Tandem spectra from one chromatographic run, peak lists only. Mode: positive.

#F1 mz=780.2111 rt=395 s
[192.948]=12 [286.008]=11 [293.056]=12 [299.071]=21 [301.876]=11 [332.944]=12 [343.192]=11 [355.070]=37 [356.069]=27 [357.022]=16 [357.064]=15 [373.104]=26 [405.811]=12 [447.103]=12 [596.987]=11 [607.354]=12 [609.381]=11 [630.300]=10 [648.994]=12 [650.024]=11 [666.893]=11 [780.210]=100

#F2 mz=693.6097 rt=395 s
[80.948]=7 [137.003]=10 [205.084]=6 [220.172]=7 [275.102]=10 [283.113]=7 [330.842]=6 [353.280]=6 [359.858]=6 [433.092]=7 [439.314]=12 [492.773]=6 [527.196]=8 [536.112]=6 [602.768]=6 [634.457]=6 [653.906]=8 [660.978]=8 [675.615]=21 [676.604]=21 [677.592]=9 [693.613]=100

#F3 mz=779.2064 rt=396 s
[223.065]=8 [266.999]=10 [285.005]=8 [355.065]=16 [356.067]=7 [357.062]=11 [359.027]=11 [371.099]=21 [372.100]=15 [373.098]=20 [374.094]=19 [431.084]=7 [437.202]=6 [448.129]=7 [552.953]=7 [662.067]=7 [739.902]=7 [741.512]=7 [765.203]=6 [775.658]=7 [777.254]=7 [779.209]=100

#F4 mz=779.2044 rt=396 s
[113.110]=8 [223.083]=6 [281.056]=6 [301.063]=11 [322.993]=7 [355.070]=13 [356.073]=28 [356.849]=7 [357.063]=10 [359.025]=8 [371.095]=13 [372.101]=14 [373.099]=10 [374.102]=9 [378.197]=7 [446.124]=14 [447.122]=8 [448.117]=8 [464.056]=7 [642.921]=7 [776.305]=7 [779.209]=100

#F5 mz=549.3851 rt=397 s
[140.057]=25 [174.993]=42 [196.866]=32 [211.111]=32 [213.964]=27 [235.200]=25 [311.136]=29 [311.973]=39 [340.773]=25 [352.742]=29 [362.991]=29 [383.926]=25 [398.991]=24 [400.940]=25 [459.294]=26 [464.673]=23 [469.950]=35 [480.202]=28 [484.706]=30 [507.929]=34 [547.371]=25 [549.382]=100

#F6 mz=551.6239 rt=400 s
[80.947]=11 [82.948]=10 [107.956]=13 [157.091]=14 [165.923]=10 [189.074]=12 [242.848]=10 [256.797]=10 [272.119]=15 [283.818]=13 [294.811]=10 [305.889]=9 [319.994]=10 [373.252]=9 [382.915]=10 [383.305]=11 [418.975]=10 [468.998]=8 [498.066]=8 [515.397]=10 [535.515]=9 [551.632]=100

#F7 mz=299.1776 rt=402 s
[125.069]=84 [184.885]=86 [222.112]=100 [259.023]=97

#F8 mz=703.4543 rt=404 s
[149.952]=13 [153.166]=10 [187.155]=11 [224.018]=11 [227.188]=13 [254.819]=10 [340.956]=11 [359.239]=12 [360.061]=11 [366.772]=17 [372.097]=9 [381.800]=10 [383.142]=13 [444.778]=11 [494.775]=11 [574.099]=11 [586.965]=11 [643.448]=11 [683.365]=10 [701.440]=25 [701.676]=13 [703.453]=100

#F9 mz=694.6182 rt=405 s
[113.060]=9 [164.916]=10 [190.897]=10 [200.857]=10 [221.071]=10 [254.835]=12 [294.940]=10 [299.180]=13 [306.815]=10 [332.849]=10 [333.193]=9 [366.959]=11 [403.197]=9 [515.978]=10 [613.497]=10 [628.097]=11 [676.537]=9 [676.604]=10 [677.623]=15 [691.492]=12 [691.951]=12 [694.617]=100

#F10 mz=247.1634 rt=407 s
[80.948]=15 [107.964]=6 [119.958]=6 [124.058]=4 [124.087]=100 [125.092]=9 [148.084]=13 [165.109]=13 [176.995]=4 [201.925]=3 [235.893]=5 [237.897]=8

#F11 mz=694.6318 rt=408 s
[254.812]=34 [267.309]=34 [296.968]=36 [302.016]=45 [313.375]=38 [325.137]=34 [344.779]=67 [376.854]=37 [389.258]=39 [412.172]=47 [424.363]=47 [439.316]=57 [519.267]=38 [606.373]=37 [633.668]=42 [635.440]=45 [647.107]=42 [675.596]=58 [676.602]=61 [677.599]=100 [690.972]=38 [691.483]=39

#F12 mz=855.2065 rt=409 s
[225.063]=3 [297.080]=4 [299.057]=5 [318.056]=3 [345.982]=3 [355.071]=20 [356.072]=6 [357.066]=4 [362.035]=3 [371.101]=5 [372.100]=5 [373.105]=5 [374.096]=4 [412.881]=4 [445.117]=3 [447.116]=5 [789.304]=3 [825.520]=3 [852.263]=4 [853.269]=4 [853.572]=3 [855.208]=100

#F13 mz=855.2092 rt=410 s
[149.043]=3 [223.063]=4 [225.045]=3 [281.053]=6 [297.083]=5 [299.061]=4 [300.058]=4 [341.019]=4 [355.074]=7 [356.072]=12 [357.079]=3 [358.067]=3 [371.100]=4 [372.103]=5 [373.079]=4 [373.117]=3 [429.091]=7 [431.087]=6 [445.120]=5 [446.130]=6 [447.120]=4 [855.208]=100

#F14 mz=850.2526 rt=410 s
[149.049]=18 [223.065]=33 [224.061]=13 [281.051]=19 [297.082]=27 [299.062]=34 [301.056]=14 [341.013]=12 [343.017]=13 [355.071]=100 [356.074]=42 [357.079]=22 [359.033]=23 [371.102]=89 [372.099]=32 [429.089]=41 [431.091]=18 [445.122]=33 [447.109]=19 [504.104]=14 [519.136]=13 [577.113]=11

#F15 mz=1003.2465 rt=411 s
[149.049]=10 [223.066]=29 [299.059]=30 [341.013]=18 [355.078]=19 [356.052]=12 [357.062]=15 [371.106]=29 [372.106]=22 [373.089]=12 [431.079]=40 [445.121]=20 [446.127]=23 [446.194]=11 [519.136]=13 [681.901]=11 [691.327]=11 [859.230]=12 [937.921]=12 [960.862]=10 [1000.269]=12 [1003.250]=100

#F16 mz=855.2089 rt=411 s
[177.020]=3 [223.061]=5 [266.900]=3 [297.077]=4 [299.057]=4 [300.062]=3 [355.066]=7 [356.070]=6 [371.100]=12 [372.100]=8 [373.093]=4 [386.080]=3 [399.749]=3 [414.793]=3 [430.087]=3 [431.090]=3 [445.122]=8 [446.128]=5 [448.111]=3 [505.106]=3 [852.521]=4 [855.208]=100

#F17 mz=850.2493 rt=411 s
[281.049]=23 [299.061]=32 [302.060]=12 [341.018]=12 [341.214]=13 [342.018]=12 [355.073]=75 [356.070]=26 [357.070]=59 [359.034]=21 [361.021]=28 [371.102]=100 [372.106]=40 [373.099]=35 [415.037]=21 [431.082]=16 [434.078]=11 [445.121]=53 [446.124]=15 [519.166]=15 [748.970]=11 [792.951]=12

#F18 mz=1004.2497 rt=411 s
[137.057]=8 [167.046]=8 [228.991]=8 [281.047]=6 [340.964]=6 [341.024]=6 [355.073]=29 [356.067]=22 [357.070]=21 [360.019]=14 [371.101]=14 [372.100]=20 [373.101]=17 [430.094]=12 [431.083]=7 [439.086]=7 [504.046]=8 [504.112]=8 [651.175]=7 [677.782]=9 [883.744]=8 [1004.239]=100

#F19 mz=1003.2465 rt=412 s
[149.043]=9 [209.032]=9 [287.008]=9 [299.063]=27 [300.061]=9 [355.064]=30 [356.077]=11 [357.011]=9 [357.065]=11 [371.102]=26 [373.095]=15 [374.089]=12 [430.092]=10 [445.123]=24 [446.124]=14 [447.130]=12 [449.120]=11 [504.100]=9 [964.272]=12 [1000.297]=12 [1000.342]=10 [1003.248]=100

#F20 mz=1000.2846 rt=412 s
[223.062]=16 [299.059]=19 [302.064]=21 [324.988]=23 [341.016]=19 [355.064]=68 [356.070]=32 [357.076]=29 [359.021]=18 [371.106]=100 [372.105]=18 [373.104]=19 [415.038]=27 [429.083]=46 [430.081]=22 [431.085]=17 [445.127]=31 [446.117]=42 [447.122]=20 [503.104]=29 [831.081]=17 [880.892]=20

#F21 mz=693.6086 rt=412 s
[82.947]=9 [184.979]=7 [196.864]=8 [198.865]=8 [232.130]=5 [257.961]=7 [295.084]=6 [353.094]=5 [371.793]=8 [374.956]=6 [417.378]=6 [457.314]=7 [468.984]=5 [510.027]=8 [519.267]=7 [561.230]=5 [625.227]=6 [629.977]=6 [675.606]=9 [679.606]=6 [682.056]=6 [693.617]=100

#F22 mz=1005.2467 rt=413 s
[197.810]=4 [207.031]=4 [227.038]=3 [342.013]=5 [356.075]=10 [357.067]=5 [361.016]=4 [373.106]=8 [376.135]=3 [438.198]=5 [445.100]=4 [448.130]=4 [475.184]=4 [491.315]=4 [521.165]=4 [666.864]=4 [865.662]=4 [958.769]=3 [967.249]=4 [1003.102]=5 [1003.246]=100 [1005.245]=83

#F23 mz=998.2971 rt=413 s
[147.069]=12 [162.918]=12 [223.068]=24 [225.042]=13 [267.000]=29 [281.052]=14 [299.062]=32 [341.017]=18 [355.068]=100 [356.069]=30 [357.069]=16 [359.023]=24 [371.099]=97 [372.104]=12 [396.980]=13 [429.091]=58 [430.094]=50 [445.119]=43 [446.117]=20 [448.120]=12 [489.068]=12 [503.119]=18

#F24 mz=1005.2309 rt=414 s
[82.946]=5 [237.738]=7 [282.047]=5 [286.013]=6 [297.074]=6 [300.065]=6 [321.875]=5 [355.076]=8 [357.067]=12 [371.098]=11 [373.101]=5 [374.103]=7 [408.879]=5 [433.101]=5 [438.710]=4 [449.113]=10 [573.958]=7 [606.884]=5 [669.653]=5 [1002.920]=7 [1003.245]=100 [1005.242]=57

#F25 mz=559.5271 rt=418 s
[80.947]=11 [85.102]=12 [123.037]=9 [124.043]=7 [154.034]=9 [184.890]=15 [187.993]=7 [200.007]=8 [210.971]=9 [215.123]=9 [294.897]=7 [372.840]=11 [394.007]=8 [469.765]=9 [474.125]=7 [483.016]=10 [498.982]=9 [512.985]=9 [517.932]=8 [518.963]=7 [542.864]=9 [559.519]=100

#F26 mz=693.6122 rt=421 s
[218.915]=6 [228.887]=5 [246.898]=5 [266.924]=5 [284.172]=5 [285.113]=8 [290.828]=6 [305.864]=5 [320.936]=5 [361.799]=5 [441.314]=5 [478.141]=5 [485.982]=7 [526.892]=6 [527.935]=5 [649.971]=5 [675.607]=15 [676.622]=13 [678.576]=6 [678.624]=5 [691.296]=5 [693.615]=100

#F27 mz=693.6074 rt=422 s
[80.947]=7 [165.166]=5 [175.034]=5 [180.009]=5 [196.864]=6 [198.865]=8 [216.919]=9 [221.042]=4 [267.111]=5 [267.968]=5 [282.795]=5 [304.837]=5 [317.003]=6 [345.234]=6 [372.952]=5 [432.774]=5 [462.848]=4 [470.169]=4 [668.020]=6 [674.010]=4 [675.608]=10 [693.612]=100

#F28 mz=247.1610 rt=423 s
[80.947]=7 [90.980]=6 [124.087]=100 [125.087]=15 [135.956]=8 [144.007]=7 [148.086]=7 [164.956]=7 [165.111]=5 [247.160]=10

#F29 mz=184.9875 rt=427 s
[114.956]=60 [115.964]=33 [116.970]=19 [117.982]=25 [125.970]=10 [126.967]=7 [127.972]=18 [132.969]=14 [134.939]=11 [138.963]=7 [140.996]=8 [141.980]=10 [143.959]=100 [145.957]=8 [161.971]=57 [163.965]=22 [181.964]=15 [183.095]=14

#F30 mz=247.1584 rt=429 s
[80.949]=10 [107.968]=3 [120.991]=2 [124.064]=5 [124.086]=100 [125.076]=2 [129.937]=4 [148.085]=3 [165.108]=2 [181.974]=3 [182.971]=3 [184.858]=2 [196.862]=5 [204.977]=4 [205.989]=2 [206.140]=5 [207.144]=2 [240.872]=2

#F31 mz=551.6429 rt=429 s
[173.082]=100 [190.055]=60 [190.970]=64 [214.891]=64 [221.109]=56 [242.841]=56 [264.832]=60 [289.833]=73 [291.867]=56 [296.853]=78 [318.903]=73 [361.235]=73 [372.995]=71 [383.809]=60 [384.105]=67 [427.780]=84 [433.233]=67 [438.987]=60 [490.739]=64 [495.182]=60 [549.600]=60 [549.851]=62

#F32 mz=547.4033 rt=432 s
[107.968]=53 [137.047]=50 [148.080]=58 [189.998]=45 [208.896]=47 [211.020]=99 [237.053]=46 [239.133]=43 [254.821]=62 [298.343]=65 [305.136]=99 [306.151]=42 [358.393]=45 [372.837]=58 [379.901]=47 [381.311]=50 [416.953]=49 [488.912]=43 [510.939]=51 [545.364]=59 [545.414]=100 [545.451]=63

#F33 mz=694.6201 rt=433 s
[162.996]=14 [280.127]=14 [281.163]=12 [282.848]=13 [311.293]=17 [353.958]=12 [388.157]=12 [390.874]=10 [391.300]=13 [395.270]=11 [405.028]=19 [409.711]=10 [439.311]=12 [443.777]=11 [460.780]=10 [499.255]=12 [523.384]=16 [559.523]=11 [649.115]=11 [675.598]=41 [676.580]=10 [694.624]=100

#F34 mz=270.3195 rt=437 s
[80.948]=72 [85.100]=100 [129.978]=56 [149.071]=56 [186.217]=85 [206.981]=64 [208.890]=74 [228.035]=87 [232.981]=62 [234.969]=59 [254.198]=74 [254.247]=92

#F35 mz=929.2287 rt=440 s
[90.975]=12 [187.894]=10 [223.068]=13 [228.898]=12 [255.073]=19 [268.994]=12 [301.054]=23 [342.034]=9 [355.073]=20 [356.064]=21 [363.308]=11 [372.111]=17 [414.994]=10 [429.089]=16 [430.084]=12 [457.705]=12 [469.724]=11 [527.044]=12 [570.688]=11 [689.565]=11 [804.974]=12 [929.230]=100

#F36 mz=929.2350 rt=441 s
[214.839]=9 [218.921]=12 [224.063]=10 [226.051]=11 [252.891]=10 [290.873]=16 [294.842]=14 [295.062]=9 [312.858]=13 [371.106]=11 [443.829]=10 [449.864]=11 [460.220]=10 [512.927]=11 [513.081]=11 [734.910]=9 [840.641]=9 [868.720]=9 [921.125]=10 [925.341]=9 [926.281]=11 [929.228]=100

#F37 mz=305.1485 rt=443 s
[80.947]=90 [90.977]=63 [91.058]=68 [138.906]=71 [151.979]=66 [192.080]=100 [212.242]=39 [237.014]=59 [263.952]=54 [303.143]=63 [303.310]=63

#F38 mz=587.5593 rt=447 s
[146.914]=38 [176.972]=31 [192.918]=26 [216.937]=33 [218.926]=23 [226.948]=53 [255.001]=34 [272.974]=22 [281.905]=22 [294.832]=27 [294.935]=30 [299.132]=22 [317.895]=24 [342.763]=24 [394.876]=27 [420.151]=34 [449.074]=28 [465.917]=43 [537.020]=22 [546.461]=28 [584.489]=29 [585.443]=100

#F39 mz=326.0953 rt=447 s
[123.035]=8 [142.901]=8 [147.004]=9 [158.968]=8 [168.100]=12 [182.897]=8 [216.922]=9 [224.092]=11 [243.885]=15 [254.103]=9 [256.031]=8 [268.049]=22 [271.076]=9 [288.082]=12 [295.123]=13 [296.050]=16 [297.246]=8 [298.038]=8 [311.072]=29 [311.927]=10 [324.237]=18 [326.098]=100

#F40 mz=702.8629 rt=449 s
[158.964]=20 [174.952]=5 [179.931]=6 [226.951]=100 [238.948]=4 [278.893]=4 [338.943]=6 [362.930]=19 [371.082]=5 [416.084]=4 [430.911]=28 [437.887]=4 [446.855]=5 [495.862]=6 [497.950]=4 [498.896]=13 [566.893]=7 [578.865]=5 [631.359]=5 [670.869]=5 [679.471]=5 [700.456]=5

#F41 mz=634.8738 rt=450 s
[158.966]=38 [216.920]=12 [223.911]=15 [226.952]=100 [227.957]=13 [247.964]=13 [281.013]=15 [287.089]=12 [310.309]=12 [362.885]=13 [362.926]=45 [373.235]=11 [394.454]=13 [430.918]=72 [475.121]=11 [498.891]=19 [505.166]=13 [563.841]=16 [565.139]=15 [591.443]=14 [591.960]=12 [625.779]=23

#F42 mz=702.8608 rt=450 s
[90.976]=5 [115.963]=5 [158.964]=44 [200.951]=8 [223.917]=5 [226.951]=100 [228.949]=5 [255.921]=5 [293.895]=5 [301.204]=7 [306.883]=8 [352.824]=7 [362.925]=16 [430.913]=48 [498.903]=13 [563.864]=6 [566.868]=8 [567.960]=5 [604.331]=7 [653.407]=6 [679.391]=8 [701.224]=9

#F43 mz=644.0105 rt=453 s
[188.919]=9 [209.895]=8 [214.914]=8 [232.925]=14 [254.900]=10 [346.794]=10 [393.320]=11 [428.784]=8 [482.241]=9 [506.739]=8 [533.993]=13 [535.669]=11 [564.574]=11 [574.770]=8 [576.666]=8 [578.284]=21 [578.841]=9 [621.452]=12 [626.099]=11 [626.802]=18 [638.998]=9 [644.011]=100

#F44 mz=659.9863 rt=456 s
[150.959]=11 [158.930]=11 [219.009]=14 [243.920]=11 [249.119]=11 [310.901]=14 [321.738]=13 [420.803]=9 [480.839]=9 [500.210]=16 [518.432]=13 [527.366]=8 [548.282]=9 [555.720]=11 [563.755]=9 [579.239]=13 [599.692]=9 [600.728]=12 [611.680]=11 [611.750]=9 [635.037]=13 [659.984]=100

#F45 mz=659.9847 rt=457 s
[188.914]=17 [234.837]=8 [258.832]=6 [273.742]=6 [289.847]=8 [290.926]=8 [293.965]=6 [352.851]=5 [448.794]=6 [452.812]=6 [453.241]=9 [500.287]=9 [541.750]=7 [557.195]=13 [558.987]=9 [563.701]=12 [567.409]=11 [573.674]=5 [580.736]=8 [591.222]=8 [656.837]=6 [659.985]=100

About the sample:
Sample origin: Homo sapiens
Acquired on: maXis
Study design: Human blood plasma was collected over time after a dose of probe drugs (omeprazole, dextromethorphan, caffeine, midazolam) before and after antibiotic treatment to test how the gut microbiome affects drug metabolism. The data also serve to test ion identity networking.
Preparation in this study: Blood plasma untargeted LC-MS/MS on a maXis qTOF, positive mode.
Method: LC-MS/MS positive mode maXis
Material: blood plasma
Treatment: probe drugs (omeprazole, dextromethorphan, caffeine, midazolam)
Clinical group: after antibiotics
Time: 120 min after dosing
Title: INN - Drug Metabolism Blood
Repository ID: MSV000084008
